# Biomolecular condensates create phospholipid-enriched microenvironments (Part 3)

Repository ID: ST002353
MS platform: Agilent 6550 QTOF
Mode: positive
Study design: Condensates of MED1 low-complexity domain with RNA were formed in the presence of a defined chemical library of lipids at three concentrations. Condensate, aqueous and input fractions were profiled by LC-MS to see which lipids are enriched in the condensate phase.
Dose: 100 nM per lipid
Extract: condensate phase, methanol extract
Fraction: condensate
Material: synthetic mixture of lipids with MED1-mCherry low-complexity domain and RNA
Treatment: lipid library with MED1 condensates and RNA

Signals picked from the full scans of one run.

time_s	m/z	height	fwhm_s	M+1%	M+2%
1038	443.342	2.2e3	26	-	-
1039	307.300	6.3e3	36	-	-
1039	382.242	2.1e3	8	-	-
1039	455.313	1.8e3	6	-	-
1040	264.243	2.8e3	36	-	-
1040	250.185	2.5e3	21	-	-
1040	262.144	2.4e3	10	-	-
1040	385.340	2.4e3	53	-	-
1040	331.259	2.1e3	17	-	-
1040	275.198	2.0e3	13	-	-
1041	473.265	9.7e3	156	-	-
1041	285.171	6.7e3	66	-	-
1041	682.064	5.2e3	39	-	-
1041	226.189	3.3e3	15	-	-
1041	321.275	2.9e3	28	-	-
1041	339.250	2.2e3	7	-	-
1042	280.205	2.9e3	9	-	-
1042	300.255	2.0e3	15	-	-
1042	377.303	2.0e3	7	-	-
1042	345.274	2.0e3	6	-	-
1042	102.091	1.9e3	17	-	-
1043	261.146	3.0e3	26	-	-
1043	314.239	3.0e3	29	-	-
1043	420.244	1.7e3	12	-	-
1044	300.222	2.2e3	6	-	-
1044	208.134	2.1e3	7	-	-
1044	205.046	2.1e3	10	-	-
1044	308.191	2.0e3	8	-	-
1045	217.105	4.1e3	49	-	-
1045	749.012	2.3e3	17	-	-
1045	246.171	2.2e3	22	-	-
1045	331.023	2.2e3	6	-	-
1045	231.135	1.9e3	9	-	-
1045	245.078	1.8e3	10	-	-
1046	259.199	3.5e3	13	-	-
1046	294.951	2.5e3	12	-	-
1046	427.353	2.4e3	26	-	-
1047	347.013	2.0e4	47	-	-
1047	366.097	2.1e3	21	-	-
1048	302.019	6.1e3	36	-	-
1048	335.127	5.5e3	18	-	-
1048	305.246	4.3e3	102	-	-
1048	249.144	4.1e3	7	-	-
1048	217.082	3.0e3	92	-	-
1048	322.296	2.3e3	10	-	-
1048	314.270	2.1e3	10	-	-
1049	285.241	4.6e3	33	-	-
1049	148.983	2.1e3	8	-	-
1050	704.046	7.3e3	42	-	-
1050	339.226	4.0e3	53	-	-
1050	385.132	2.7e3	55	-	-
1050	421.330	2.5e3	6	-	-
1050	292.190	2.4e3	9	-	-
1050	762.043	2.0e3	11	-	-
1051	348.014	4.7e3	31	-	-
1051	660.082	4.3e3	46	-	-
1051	441.366	1.8e3	8	-	-
1052	726.028	7.4e3	47	-	-
1052	273.108	2.0e3	13	-	-
1053	371.286	4.2e3	5	-	-
1053	185.159	3.8e3	10	-	-
1053	355.223	3.4e3	15	-	-
1053	529.925	2.7e3	33	-	-
1053	259.163	2.5e3	14	-	-
1053	705.048	2.4e3	20	-	-
1053	734.975	2.0e3	10	-	-
1053	353.083	1.8e3	10	-	-
1054	361.198	3.1e3	93	-	-
1054	343.291	2.8e3	22	-	-
1055	748.010	6.3e3	45	-	-
1055	141.091	5.8e3	104	-	-
1055	769.992	4.0e3	47	-	-
1055	324.002	3.3e3	55	-	-
1055	727.030	2.6e3	37	-	-
1056	344.014	9.7e3	41	-	-
1056	365.996	5.1e3	38	-	-
1056	740.062	3.4e3	82	-	-
1056	342.197	2.1e3	13	-	-
1057	389.973	4.5e4	45	17	-
1057	507.943	1.1e4	40	22	-
1057	328.254	3.2e3	43	-	-
1057	226.189	2.9e3	5	-	-
1057	210.192	2.7e3	16	-	-
1057	175.110	1.8e3	8	-	-
1058	259.196	3.4e3	7	-	-
1058	638.100	3.1e3	31	-	-
1059	421.334	2.9e3	9	-	-
1059	275.236	2.6e3	30	-	-
1059	199.133	2.4e3	11	-	-
1059	280.248	2.1e3	6	-	-
1060	299.255	3.6e3	9	-	-
1060	201.112	2.3e3	6	-	-
1060	377.303	2.1e3	18	-	-
1060	397.267	1.8e3	9	-	-
1061	76.997	1.4e4	90	-	-
1061	249.145	5.7e3	104	-	-
1061	144.985	4.8e3	66	-	-
1061	387.978	3.9e3	47	-	-
1061	471.976	3.8e3	36	-	-
1061	198.984	3.2e3	61	-	-
1061	275.197	2.4e3	16	-	-
1061	197.118	2.3e3	22	-	-
1061	228.985	2.2e3	7	-	-
1061	372.318	2.1e3	18	-	-
1062	133.097	1.5e4	24	-	-
1062	281.137	5.5e3	107	-	-
1062	287.231	3.4e3	24	-	-
1062	357.307	2.9e3	10	-	-
1062	345.237	2.6e3	27	-	-
1062	271.228	2.5e3	7	-	-
1062	371.191	2.2e3	17	-	-
1062	355.325	2.2e3	10	-	-
1062	322.295	2.1e3	4	-	-
1062	123.081	1.8e3	10	-	-
1063	429.186	7.2e3	71	-	-
1063	455.063	4.1e3	70	-	-
1063	321.275	2.8e3	26	-	-
1063	106.996	2.3e3	12	-	-
1063	181.085	2.3e3	33	-	-
1063	344.229	2.2e3	6	-	-
1064	437.153	5.8e3	68	-	-
1064	259.016	5.4e3	66	-	-
1064	373.268	2.3e3	28	-	-
1064	341.305	2.2e3	12	-	-
1064	391.316	1.7e3	14	-	-
1065	463.168	3.6e3	68	-	-
1065	275.165	3.1e3	15	-	-
1065	365.265	2.5e3	7	-	-
1065	287.125	1.9e3	14	-	-
1066	338.065	2.5e4	129	-	-
1066	226.988	1.8e4	60	-	-
1066	128.953	9.2e3	65	-	-
1066	245.187	3.1e3	25	-	-
1066	345.120	2.6e3	11	-	-
1066	531.002	2.4e3	16	-	-
1066	276.162	2.4e3	11	-	-
1066	297.131	1.9e3	6	-	-
1067	241.004	1.8e4	63	-	-
1067	167.079	5.8e3	106	-	-
1067	426.292	5.3e3	103	-	-
1067	65.018	3.5e3	91	-	-
1067	559.047	3.3e3	48	-	-
1067	328.286	2.5e3	25	-	-
1067	148.982	2.4e3	27	-	-
1067	319.187	2.1e3	15	-	-
1068	120.987	9.2e3	69	-	-
1068	477.045	6.8e3	58	-	-
1068	259.198	4.3e3	23	-	-
1068	493.039	2.8e3	51	-	-
1069	351.002	3.3e4	53	-	-
1069	299.224	8.4e3	23	-	-
1069	463.029	5.6e3	61	-	-
1069	341.020	3.5e3	57	-	-
1069	222.962	3.4e3	68	-	-
1069	326.937	2.5e3	17	-	-
1069	336.078	2.4e3	53	-	-
1069	250.185	2.3e3	12	-	-
1069	155.075	2.1e3	7	-	-
1070	284.993	1.2e4	58	-	-
1070	273.178	3.9e3	34	-	-
1070	292.960	3.4e3	47	-	-
1070	396.045	2.8e3	61	-	-
1070	762.044	1.9e3	23	-	-
1071	300.885	6.7e3	89	-	-
1071	485.011	6.0e3	52	-	-
1071	339.066	5.7e3	105	-	-
1071	169.090	4.5e3	12	-	-
1071	285.241	4.0e3	32	-	-
1071	256.999	2.9e3	44	-	-
1071	207.136	2.6e3	19	-	-
1071	290.146	2.4e3	30	-	-
1071	322.295	2.0e3	7	-	-
1071	381.165	1.7e4	84	24	-
1071	159.000	1.1e4	71	-	-
1071	233.079	8.4e3	108	-	-
1071	251.127	5.9e3	110	-	-
1071	253.107	3.3e3	46	-	-
1071	404.922	3.2e3	56	-	-
1071	319.152	2.5e3	38	-	-
1071	217.119	2.2e3	16	-	-
1071	228.984	2.1e3	14	-	-
1071	146.165	2.0e3	9	-	-
1071	342.304	1.9e3	7	-	-
1072	147.113	4.0e4	30	10	-
1072	269.140	8.8e3	8	-	-
1072	515.008	4.3e3	42	-	-
1072	175.111	2.1e3	6	-	-
1072	1031.154	2.0e3	6	-	-
1073	177.014	2.2e4	91	-	-
1073	433.005	1.3e4	45	-	-
1073	739.062	1.1e4	108	-	-
1073	154.975	6.4e3	67	-	-
1073	291.230	6.3e3	115	-	-
1073	449.000	4.3e3	44	-	-
1073	352.005	4.0e3	45	-	-
1073	361.047	3.1e3	92	-	-
1073	227.128	3.1e3	22	-	-
1073	245.078	2.6e3	28	-	-
1073	421.330	2.4e3	10	-	-
1073	370.171	2.1e3	8	-	-
1073	430.189	2.0e3	12	-	-
1074	300.222	3.0e3	11	-	-
1074	202.990	2.6e3	47	-	-
1074	143.081	2.2e3	28	-	-
1076	717.080	1.3e4	117	27	-
1076	366.998	6.7e3	49	-	-
1076	479.024	6.4e3	69	-	-
1076	301.212	5.0e3	108	-	-
1076	341.274	4.9e3	107	-	-
1076	731.096	4.3e3	96	-	-
1076	469.078	3.1e3	36	-	-
1076	323.007	3.1e3	55	-	-
1076	286.208	2.9e3	40	-	-
1076	257.114	2.7e3	50	-	-
1076	162.941	2.5e3	44	-	-
1076	273.109	2.1e3	6	-	-
1076	215.163	2.1e3	13	-	-
1076	105.996	1.1e4	76	-	-
1076	397.160	1.0e4	89	-	-
1076	240.918	8.2e3	66	-	-
1076	335.129	6.8e3	71	-	-
1076	184.968	6.4e3	87	-	-
1076	313.064	5.6e3	56	-	-
1076	501.006	5.4e3	65	-	-
1076	709.114	5.0e3	102	-	-
1076	598.955	3.5e3	68	-	-
1076	285.131	3.0e3	7	-	-
1076	775.060	2.7e3	56	-	-
1076	266.915	2.6e3	38	-	-
1076	366.096	2.6e3	26	-	-
1076	554.991	2.4e3	36	-	-
1076	123.081	2.2e3	12	-	-
1076	356.323	2.0e3	6	-	-
1077	403.008	1.8e4	70	13	-
1077	305.208	3.8e3	94	-	-
1077	254.982	3.6e3	46	-	-
1077	365.258	2.9e3	15	-	-
1077	266.182	2.2e3	9	-	-
1078	248.134	1.9e4	109	-	-
1078	271.003	3.5e3	57	-	-
1078	753.078	3.4e3	80	-	-
1078	326.939	2.9e3	15	-	-
1078	246.171	2.6e3	14	-	-
1078	275.198	2.4e3	27	-	-
1078	479.162	2.4e3	32	-	-
1079	381.026	4.8e4	88	-	-
1079	140.959	1.5e4	86	-	-
1079	457.042	5.2e3	83	-	-
1079	309.125	4.2e3	17	-	-
1079	398.164	2.6e3	48	-	-
1080	355.150	2.1e4	101	-	-
1080	783.026	5.7e3	84	-	-
1080	393.297	4.4e3	98	-	-
1080	343.257	4.2e3	38	-	-
1080	300.939	4.1e3	69	-	-
1080	155.107	2.9e3	52	-	-
1080	344.222	2.3e3	9	-	-
1080	283.116	2.0e3	8	-	-
1081	327.254	1.1e4	126	-	-
1081	141.065	3.1e3	68	-	-
1081	355.223	2.9e3	14	-	-
1081	182.079	2.4e3	31	-	-
1082	373.060	3.9e4	99	-	-
1082	425.289	2.1e4	109	-	-
1082	761.044	7.6e3	88	-	-
1082	304.965	4.7e3	58	-	-
1082	323.155	3.6e3	21	-	-
1082	257.115	3.3e3	33	-	-
1082	385.132	2.5e3	7	-	-
1083	360.047	1.4e4	100	-	-
1083	81.031	1.3e4	119	-	-
1083	140.068	8.4e3	66	-	-
1083	153.063	7.5e3	112	-	-
1083	382.028	7.4e3	85	-	-
1083	227.162	6.2e3	9	-	-
1083	259.165	3.1e3	29	-	-
1083	353.083	2.9e3	16	-	-
1083	199.096	2.2e3	8	-	-
1084	395.042	1.6e4	74	-	-
1084	231.061	1.6e4	96	-	-
1084	365.094	1.4e4	144	-	-
1084	62.981	7.1e3	71	-	-
1084	365.135	5.3e3	92	-	-
1084	363.251	3.5e3	96	-	-
1084	331.259	2.5e3	23	-	-
1084	257.076	2.3e3	8	-	-
1085	413.191	3.1e3	65	-	-
1085	471.058	3.1e3	76	-	-
1085	285.108	2.8e3	52	-	-
1085	360.906	2.5e3	38	-	-
1085	154.048	2.0e3	7	-	-
1086	302.147	7.7e3	114	-	-
1086	292.160	4.7e3	86	-	-
1086	185.157	4.4e3	33	-	-
1086	576.973	4.2e3	71	-	-
1086	339.156	3.7e3	68	-	-
1086	148.998	2.9e3	53	-	-
1086	341.240	2.6e3	11	-	-
1086	297.132	2.3e3	9	-	-
1087	313.237	1.4e4	161	-	-
1087	345.167	1.1e4	114	27	-
1087	235.132	7.6e3	123	-	-
1087	321.240	6.2e3	94	-	-
1087	278.147	4.3e3	38	-	-
1087	319.224	3.8e3	91	-	-
1087	382.886	2.8e3	68	-	-
1087	271.202	2.8e3	4	-	-
1088	297.240	1.1e4	126	-	-
1088	308.153	8.2e3	95	-	-
1088	356.153	4.5e3	85	-	-
1088	217.105	3.9e3	10	-	-
1088	339.038	3.4e3	97	-	-
1088	243.936	2.9e3	71	-	-
1088	286.207	2.8e3	21	-	-
1088	331.024	2.2e3	4	-	-
1088	102.091	2.1e3	10	-	-
1088	197.117	1.9e3	13	-	-
1089	301.142	3.6e4	124	-	-
1089	387.075	6.9e3	85	-	-
1089	391.210	4.3e3	87	-	-
1089	179.143	2.1e3	4	-	-
1089	270.143	2.1e3	13	-	-
1089	300.252	2.1e3	11	-	-
1090	249.184	9.0e3	201	29	-
1090	336.927	4.5e3	84	-	-
1090	292.276	2.3e3	30	-	-
1091	244.934	1.1e4	103	-	-
1091	289.141	1.0e4	122	-	-
1091	318.916	4.2e3	16	-	-
1091	288.158	4.1e3	81	-	-
1091	275.257	3.3e3	77	-	-
1091	401.209	2.5e3	21	-	-
1092	232.952	7.8e3	83	-	-
1092	374.063	5.9e3	93	-	-
1092	289.175	3.4e3	40	-	-
1092	297.208	3.2e3	8	-	-
1092	275.236	3.2e3	21	-	-
1092	319.186	2.6e3	14	-	-
1092	345.277	2.5e3	18	-	-
1092	397.341	2.4e3	33	-	-
1093	303.157	4.0e3	93	-	-
1093	226.188	3.7e3	10	-	-
1093	219.936	3.7e3	45	-	-
1093	275.168	3.6e3	48	-	-
1093	289.106	3.5e3	87	-	-
1093	314.239	3.4e3	54	-	-
1093	266.915	2.8e3	15	-	-
1093	385.340	2.0e3	16	-	-
1094	218.937	2.6e4	91	-	-
1094	278.903	1.0e4	100	-	-
1094	291.193	7.2e3	121	-	-
1094	258.949	5.7e3	78	-	-
1094	88.978	5.2e3	79	-	-
1094	235.203	2.9e3	28	-	-
1094	365.253	2.9e3	15	-	-
1094	298.243	2.8e3	78	-	-
1094	712.411	1.9e3	12	-	-
1095	316.161	2.1e4	112	-	-
1095	263.199	5.5e3	95	-	-
1095	263.163	4.5e3	79	-	-
1096	285.206	1.2e4	144	-	-
1096	301.216	5.3e3	17	-	-
1096	122.073	2.5e3	14	-	-
1096	420.244	2.4e3	13	-	-
1096	411.360	2.4e3	16	-	-
1097	715.489	9.7e3	138	-	-
1097	281.172	8.1e3	121	-	-
1097	305.172	7.8e3	102	-	-
1097	261.144	4.3e3	83	-	-
1097	366.096	2.9e3	19	-	-
1097	353.169	2.3e3	11	-	-
1098	711.408	4.4e3	95	-	-
1098	375.215	4.1e3	98	-	-
1098	317.941	2.7e3	23	-	-
1098	361.162	2.6e3	62	-	-
1098	397.269	2.4e3	14	-	-
1099	349.191	1.1e4	124	-	-
1099	287.198	4.1e3	84	-	-
1099	239.199	3.2e3	42	-	-
1099	245.078	3.0e3	24	-	-
1099	267.230	2.9e3	51	-	-
1099	344.230	2.3e3	12	-	-
1099	290.146	2.3e3	22	-	-
1099	427.352	2.3e3	11	-	-
1100	300.166	1.9e4	121	-	-
1100	332.185	1.5e4	130	-	-
1100	318.177	6.3e3	50	-	-
1100	355.293	6.0e3	100	-	-
1100	265.106	5.1e3	73	-	-
1100	297.278	4.4e3	102	-	-
1100	339.154	3.7e3	17	-	-
1100	197.080	3.2e3	90	-	-
1100	219.101	3.2e3	12	-	-
1100	294.951	2.8e3	57	-	-
1100	292.272	2.6e3	9	-	-
1100	162.941	2.3e3	7	-	-
1100	401.262	2.1e3	10	-	-
1101	679.418	1.5e4	95	43	-
1101	199.179	1.1e4	45	-	-
1101	275.126	4.6e3	80	-	-
